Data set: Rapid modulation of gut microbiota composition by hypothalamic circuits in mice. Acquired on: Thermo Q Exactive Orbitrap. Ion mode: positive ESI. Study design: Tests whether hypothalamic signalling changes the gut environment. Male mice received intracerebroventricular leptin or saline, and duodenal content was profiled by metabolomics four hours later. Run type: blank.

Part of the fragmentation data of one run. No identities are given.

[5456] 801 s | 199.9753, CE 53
mass/charge:
62.2451,65.6835,90.9769,104.2172,108.3573,133.6446,162.2128
Abund:
39.9,51.0,100.0,45.5,59.5,46.8,50.2

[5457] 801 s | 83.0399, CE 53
mass/charge:
52.6010,68.4780,69.2305,78.5035,80.2078
Abund:
83.0,100.0,84.3,91.8,98.2

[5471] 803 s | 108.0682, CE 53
mass/charge:
50.7392,50.8612,65.5283
Abund:
100.0,84.7,93.9

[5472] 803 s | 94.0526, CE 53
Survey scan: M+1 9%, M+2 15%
mass/charge:
50.8950,52.0185,58.9866,92.0011,94.0522
Abund:
39.2,68.0,45.5,100.0,74.5

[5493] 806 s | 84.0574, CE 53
mass/charge:
52.9862,56.0499,84.0557
Abund:
51.5,77.2,100.0

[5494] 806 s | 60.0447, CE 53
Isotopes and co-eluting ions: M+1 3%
mass/charge:
60.0448,60.0560,60.0812
Abund:
10.0,1.4,100.0

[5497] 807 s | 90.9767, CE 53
mass/charge:
50.0155,63.1414,63.5120,65.0091
Abund:
93.1,100.0,81.7,85.2

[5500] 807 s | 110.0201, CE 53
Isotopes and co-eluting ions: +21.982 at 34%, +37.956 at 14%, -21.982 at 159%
mass/charge:
64.0834,69.0448,73.0803,102.0570
Abund:
31.3,100.0,30.3,34.4

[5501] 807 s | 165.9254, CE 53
mass/charge:
60.2342,66.1160,68.6743,79.1552,79.4362,81.7817,92.0018,101.3570
Abund:
46.0,49.5,52.5,59.2,49.0,47.9,100.0,62.5

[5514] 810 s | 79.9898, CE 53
mass/charge:
51.8289,63.7684,65.7680
Abund:
76.3,85.7,100.0

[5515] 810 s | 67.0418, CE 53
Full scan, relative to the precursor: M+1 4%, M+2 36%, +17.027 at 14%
mass/charge:
50.3607,51.4390,55.7604,56.2522,60.0165,60.1946,61.8183,63.3677,67.0419
Abund:
52.6,46.3,51.2,47.9,54.2,57.2,57.3,51.1,100.0

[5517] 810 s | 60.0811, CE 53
mass/charge:
60.0448,60.0560,60.0812
Abund:
9.5,1.9,100.0

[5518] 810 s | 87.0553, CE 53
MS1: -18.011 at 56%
mass/charge:
62.4860,66.5613,87.0555
Abund:
6.1,5.3,100.0

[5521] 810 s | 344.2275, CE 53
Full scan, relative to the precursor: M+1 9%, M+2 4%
mass/charge:
89.0596,319.6545,327.2016,331.7716
Abund:
36.6,25.1,100.0,25.8

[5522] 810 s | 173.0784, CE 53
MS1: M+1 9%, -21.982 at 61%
mass/charge:
62.9606,78.0223,91.9992,92.0045,173.0783
Abund:
27.5,35.8,40.1,74.2,100.0

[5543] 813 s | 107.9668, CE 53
mass/charge:
54.4348,71.7443,77.7487,83.9024,92.0031,95.2559,104.8427
Abund:
67.0,72.6,77.0,73.2,100.0,72.2,73.9

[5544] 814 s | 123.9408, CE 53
mass/charge:
64.0021,79.5949,120.5528
Abund:
69.6,95.0,100.0

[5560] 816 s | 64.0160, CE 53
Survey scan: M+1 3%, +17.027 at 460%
mass/charge:
51.6041,54.1234,64.0184
Abund:
34.1,30.1,100.0

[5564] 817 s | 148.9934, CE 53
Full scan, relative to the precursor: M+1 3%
mass/charge:
60.6088,72.5361,78.1286,105.0733,106.1595,114.4213
Abund:
82.3,100.0,88.2,95.8,96.0,99.3

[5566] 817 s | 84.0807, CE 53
mass/charge:
74.8839,84.0812
Abund:
23.5,100.0

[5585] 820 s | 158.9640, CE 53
mass/charge:
53.3856,54.4998,58.4717,60.0093,60.3021,81.8083,88.1120,110.8383,114.0667,153.6863
Abund:
85.9,76.2,65.6,82.9,69.4,83.4,80.4,100.0,92.1,93.1

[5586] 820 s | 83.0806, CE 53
mass/charge:
57.1905,57.9464
Abund:
99.5,100.0

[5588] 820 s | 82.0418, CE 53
mass/charge:
55.0375,64.3970,64.4921,66.1475,72.5440
Abund:
100.0,31.1,30.3,27.1,30.0

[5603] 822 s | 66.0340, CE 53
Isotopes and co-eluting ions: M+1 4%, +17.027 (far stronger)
mass/charge:
66.0341
Abund:
100.0

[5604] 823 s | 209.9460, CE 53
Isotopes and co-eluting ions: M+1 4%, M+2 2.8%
mass/charge:
58.0187,58.9242,86.0532,94.0739
Abund:
84.6,88.3,91.7,100.0

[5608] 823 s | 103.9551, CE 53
mass/charge:
58.0654,60.0810,62.0604,86.0602,92.0039
Abund:
72.2,100.0,69.3,39.0,54.8

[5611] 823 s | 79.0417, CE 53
mass/charge:
52.0186,53.0083,59.8771,63.9979,72.3551,77.0812,79.0419
Abund:
100.0,5.1,4.7,21.2,4.6,5.3,7.1

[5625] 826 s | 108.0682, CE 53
mass/charge:
66.0078,92.0034,97.9359
Abund:
99.0,100.0,91.3

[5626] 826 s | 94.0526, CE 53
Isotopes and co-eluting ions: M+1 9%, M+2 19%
mass/charge:
52.0185,53.0262,53.9283,71.0299,92.0015
Abund:
100.0,74.5,60.4,59.2,98.5

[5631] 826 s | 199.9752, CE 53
mass/charge:
55.7825,57.7994,69.6352,129.8468,136.5912,136.8615
Abund:
71.9,75.0,78.9,86.0,100.0,93.8

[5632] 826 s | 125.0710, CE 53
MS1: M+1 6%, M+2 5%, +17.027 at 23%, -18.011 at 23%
mass/charge:
84.0160,84.0443,125.0711
Abund:
34.8,62.8,100.0

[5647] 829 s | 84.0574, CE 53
mass/charge:
50.9971,64.0464,80.0642,84.0557
Abund:
33.9,39.0,40.5,100.0

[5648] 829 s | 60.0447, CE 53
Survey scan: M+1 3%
mass/charge:
60.0448,60.0561,60.0812
Abund:
10.0,1.8,100.0

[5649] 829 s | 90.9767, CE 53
mass/charge:
50.0156,62.7779,65.5131,77.4525
Abund:
100.0,95.8,93.6,89.0

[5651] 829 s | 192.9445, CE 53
mass/charge:
59.4546,72.5340,74.3588,76.8862,92.0007,108.2254,186.4941
Abund:
63.3,71.0,67.1,89.2,76.7,75.2,100.0

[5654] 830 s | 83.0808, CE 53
mass/charge:
53.7373,54.0480,59.4998,59.8194,61.2941,72.4897
Abund:
98.1,91.5,96.8,94.3,89.7,100.0

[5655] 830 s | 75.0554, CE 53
mass/charge:
58.0291,75.0553
Abund:
44.4,100.0

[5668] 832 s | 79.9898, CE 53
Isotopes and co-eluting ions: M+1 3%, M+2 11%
mass/charge:
50.7458,53.0218,59.6604,71.5080,73.6305
Abund:
100.0,79.5,90.1,78.7,81.6

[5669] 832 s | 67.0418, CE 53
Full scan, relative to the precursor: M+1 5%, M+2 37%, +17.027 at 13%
mass/charge:
51.1697,57.1137
Abund:
100.0,92.9

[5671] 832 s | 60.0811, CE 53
mass/charge:
60.0447,60.0559,60.0812
Abund:
7.9,1.2,100.0

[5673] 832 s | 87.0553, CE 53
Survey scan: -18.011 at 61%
mass/charge:
58.9479,61.6987,87.0554
Abund:
4.6,5.2,100.0

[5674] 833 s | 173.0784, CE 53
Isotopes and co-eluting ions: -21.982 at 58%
mass/charge:
57.9476,64.1969,90.9768,92.3667,129.4727,144.4041,149.5620,173.0789
Abund:
40.2,44.0,52.7,43.1,44.4,45.2,51.7,100.0

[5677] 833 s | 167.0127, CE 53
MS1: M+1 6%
mass/charge:
63.8814,72.4432,109.2360,148.4499
Abund:
70.9,92.4,100.0,93.8

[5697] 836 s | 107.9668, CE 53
mass/charge:
65.8809,74.9888,92.0033,93.9721
Abund:
51.9,43.2,100.0,50.7

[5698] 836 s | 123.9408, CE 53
mass/charge:
91.9997,92.0047,103.0621
Abund:
61.4,100.0,40.3

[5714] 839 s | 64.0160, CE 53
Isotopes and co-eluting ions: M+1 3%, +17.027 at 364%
mass/charge:
56.5358,64.0184
Abund:
40.6,100.0

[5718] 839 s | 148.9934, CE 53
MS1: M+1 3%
mass/charge:
52.6697,60.7164,76.7862,107.9670,108.3747,126.9045,129.5680
Abund:
42.5,48.7,55.1,100.0,58.5,56.2,56.0

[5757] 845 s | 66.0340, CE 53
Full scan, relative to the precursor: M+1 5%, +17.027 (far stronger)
mass/charge:
50.0681,51.9008,60.4579,61.3419,66.0341
Abund:
3.0,2.8,2.9,3.3,100.0

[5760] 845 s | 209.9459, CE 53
mass/charge:
51.1411,58.7679,116.7980,117.7135,143.3919,178.6629
Abund:
59.2,71.6,99.9,76.9,100.0,79.6

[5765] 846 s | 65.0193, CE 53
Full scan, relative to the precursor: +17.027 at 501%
mass/charge:
50.4851,50.9259
Abund:
95.5,100.0

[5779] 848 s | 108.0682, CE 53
mass/charge:
64.0468,96.1215
Abund:
72.4,100.0

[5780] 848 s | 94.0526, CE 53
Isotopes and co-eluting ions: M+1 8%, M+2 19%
mass/charge:
52.0188,54.4848,56.2177,67.2941,85.0994
Abund:
100.0,46.5,57.9,45.4,49.4

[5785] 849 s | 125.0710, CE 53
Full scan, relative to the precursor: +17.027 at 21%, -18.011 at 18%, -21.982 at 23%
mass/charge:
83.0606,84.0554,92.0035,125.0712
Abund:
24.2,27.9,32.3,100.0

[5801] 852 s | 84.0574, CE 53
mass/charge:
54.9105,84.0556
Abund:
21.7,100.0

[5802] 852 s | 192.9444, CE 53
mass/charge:
59.5218,61.8735,63.5237,80.6362,93.3444,119.4208,123.7633,146.0496
Abund:
81.7,78.8,90.0,90.9,100.0,99.5,98.8,91.8

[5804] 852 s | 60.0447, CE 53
mass/charge:
60.0447,60.0560,60.0811
Abund:
7.7,1.4,100.0

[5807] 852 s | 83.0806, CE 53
mass/charge:
56.7943,64.0586
Abund:
90.2,100.0

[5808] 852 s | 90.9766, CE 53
mass/charge:
50.0154,52.0456,61.3997,63.4828,65.0021,87.3278
Abund:
100.0,79.0,74.4,81.0,87.5,76.2

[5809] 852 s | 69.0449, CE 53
mass/charge:
60.2351,69.0449
Abund:
2.2,100.0

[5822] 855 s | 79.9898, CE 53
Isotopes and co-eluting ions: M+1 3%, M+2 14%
mass/charge:
73.0852
Abund:
100.0

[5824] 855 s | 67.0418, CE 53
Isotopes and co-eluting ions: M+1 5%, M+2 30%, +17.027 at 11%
mass/charge:
51.1202,51.3899,51.5895,54.0344
Abund:
91.2,100.0,86.9,99.3

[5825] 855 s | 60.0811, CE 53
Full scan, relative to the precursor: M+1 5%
mass/charge:
60.0447,60.0560,60.0811
Abund:
7.9,1.8,100.0

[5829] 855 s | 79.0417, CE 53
mass/charge:
52.0186,53.6800,60.9938,63.9980,72.6417,79.0416
Abund:
100.0,4.2,4.6,16.4,6.6,8.0

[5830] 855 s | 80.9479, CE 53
mass/charge:
53.9979,54.0343,67.0294,73.9149
Abund:
36.3,100.0,1.4,1.1

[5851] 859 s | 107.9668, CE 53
mass/charge:
52.0733,82.9926,92.0029
Abund:
75.8,100.0,92.3

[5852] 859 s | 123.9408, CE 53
mass/charge:
68.8175,117.7412
Abund:
100.0,98.8

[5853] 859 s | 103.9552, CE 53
mass/charge:
58.0654,60.0811,62.0603,76.0808,86.0602,86.0964
Abund:
79.6,71.7,100.0,29.3,68.7,45.4

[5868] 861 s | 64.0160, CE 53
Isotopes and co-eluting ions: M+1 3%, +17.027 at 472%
mass/charge:
57.2591,58.6655,59.3858,64.0184
Abund:
38.4,27.8,32.5,100.0

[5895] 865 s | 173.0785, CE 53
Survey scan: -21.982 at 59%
mass/charge:
76.8458,76.8906,81.9502,173.0787
Abund:
31.0,40.2,33.8,100.0

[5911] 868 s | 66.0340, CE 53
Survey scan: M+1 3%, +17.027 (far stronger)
mass/charge:
51.1997,53.0026,66.0341
Abund:
2.9,3.0,100.0

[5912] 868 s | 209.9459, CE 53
mass/charge:
54.1759,58.7551,61.9621,77.8236,138.0022,144.8775
Abund:
65.3,78.4,86.2,89.0,100.0,83.9

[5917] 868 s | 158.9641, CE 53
mass/charge:
69.9708,114.0666,114.8986
Abund:
83.9,100.0,94.6

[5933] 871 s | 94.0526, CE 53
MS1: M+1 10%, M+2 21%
mass/charge:
53.0264,67.0418,80.0197,89.1026,92.0034
Abund:
100.0,74.1,64.4,68.9,80.5

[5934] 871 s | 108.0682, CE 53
mass/charge:
92.0004
Abund:
100.0

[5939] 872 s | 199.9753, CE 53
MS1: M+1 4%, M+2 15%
mass/charge:
56.4669,57.4892,62.3799,62.8185,72.0487,77.8523,81.7922,90.9774,101.9084
Abund:
73.7,69.9,74.4,81.3,80.6,78.1,76.5,100.0,86.8

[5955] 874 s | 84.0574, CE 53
mass/charge:
73.0060,84.0556
Abund:
27.5,100.0

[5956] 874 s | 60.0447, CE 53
mass/charge:
60.0447,60.0560,60.0811
Abund:
8.4,1.3,100.0

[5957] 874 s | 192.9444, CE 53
mass/charge:
67.7086,71.7139,72.5631,81.0388,102.6903,170.5522
Abund:
92.4,81.2,87.3,80.6,100.0,85.2

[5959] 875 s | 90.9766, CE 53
mass/charge:
55.1978,55.8359,57.0722,66.5895,67.1622
Abund:
100.0,87.2,87.5,81.5,87.6

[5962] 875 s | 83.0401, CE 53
mass/charge:
53.5577,54.6109,56.0501,74.0618
Abund:
85.1,72.1,100.0,98.4

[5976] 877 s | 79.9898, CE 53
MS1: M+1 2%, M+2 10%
mass/charge:
69.4418
Abund:
100.0

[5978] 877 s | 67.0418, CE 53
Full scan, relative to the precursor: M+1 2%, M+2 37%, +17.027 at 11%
mass/charge:
61.9622
Abund:
100.0

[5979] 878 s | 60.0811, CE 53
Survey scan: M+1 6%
mass/charge:
60.0447,60.0560,60.0811
Abund:
7.6,1.6,100.0

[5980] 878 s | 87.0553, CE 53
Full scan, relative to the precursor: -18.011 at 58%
mass/charge:
60.9279,65.7628,79.0006,87.0554
Abund:
4.8,4.5,5.6,100.0

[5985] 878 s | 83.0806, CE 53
mass/charge:
50.4575,65.9436,72.1129,74.4932,74.9764
Abund:
87.7,100.0,87.7,89.3,84.6

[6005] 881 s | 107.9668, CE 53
mass/charge:
53.9185,60.0483,67.9524,91.9998
Abund:
63.6,87.6,73.9,100.0

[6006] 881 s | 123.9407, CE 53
mass/charge:
79.9538,82.9451
Abund:
91.9,100.0

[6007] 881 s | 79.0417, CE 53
mass/charge:
51.5872,52.0186,52.3605,61.0108,63.0791,63.9979,71.0830,75.8928,79.0416
Abund:
4.7,100.0,4.6,5.8,4.6,13.8,6.3,5.4,12.2

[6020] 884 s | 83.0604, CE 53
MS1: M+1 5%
mass/charge:
83.0605
Abund:
100.0

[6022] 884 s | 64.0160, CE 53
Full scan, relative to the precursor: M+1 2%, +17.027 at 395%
mass/charge:
57.7110,62.3719,64.0186
Abund:
36.8,33.6,100.0

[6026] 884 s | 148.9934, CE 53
mass/charge:
55.9277,55.9305,71.9094
Abund:
90.5,100.0,94.0

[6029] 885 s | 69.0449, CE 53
mass/charge:
61.2989,69.0450
Abund:
3.1,100.0

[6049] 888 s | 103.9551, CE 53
mass/charge:
58.0654,60.0809,62.0603,71.0054,86.0601,92.0019
Abund:
77.1,66.2,77.3,39.8,100.0,62.5

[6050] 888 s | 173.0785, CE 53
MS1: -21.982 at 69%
mass/charge:
90.9770,107.0902,131.1192,173.0795
Abund:
38.8,33.6,35.6,100.0

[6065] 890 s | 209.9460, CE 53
mass/charge:
61.9545,71.0370,136.9955,163.8020,177.9803
Abund:
78.5,89.0,100.0,89.9,94.7

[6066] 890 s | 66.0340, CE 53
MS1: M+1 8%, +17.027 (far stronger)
mass/charge:
66.0341
Abund:
100.0

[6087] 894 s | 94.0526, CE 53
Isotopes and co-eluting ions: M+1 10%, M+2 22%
mass/charge:
52.0186,92.0023,94.0527
Abund:
100.0,82.0,83.4

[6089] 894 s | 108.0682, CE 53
mass/charge:
53.3909,55.0456,55.7202,72.4167,76.9775
Abund:
82.6,82.4,79.0,100.0,79.7

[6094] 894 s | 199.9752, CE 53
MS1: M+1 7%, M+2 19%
mass/charge:
86.7078,88.1497,92.0016,120.8065,163.0405,175.2272,185.5043
Abund:
40.9,31.9,100.0,32.4,36.7,36.5,30.6

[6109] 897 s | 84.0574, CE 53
mass/charge:
56.0499,84.0558
Abund:
43.3,100.0
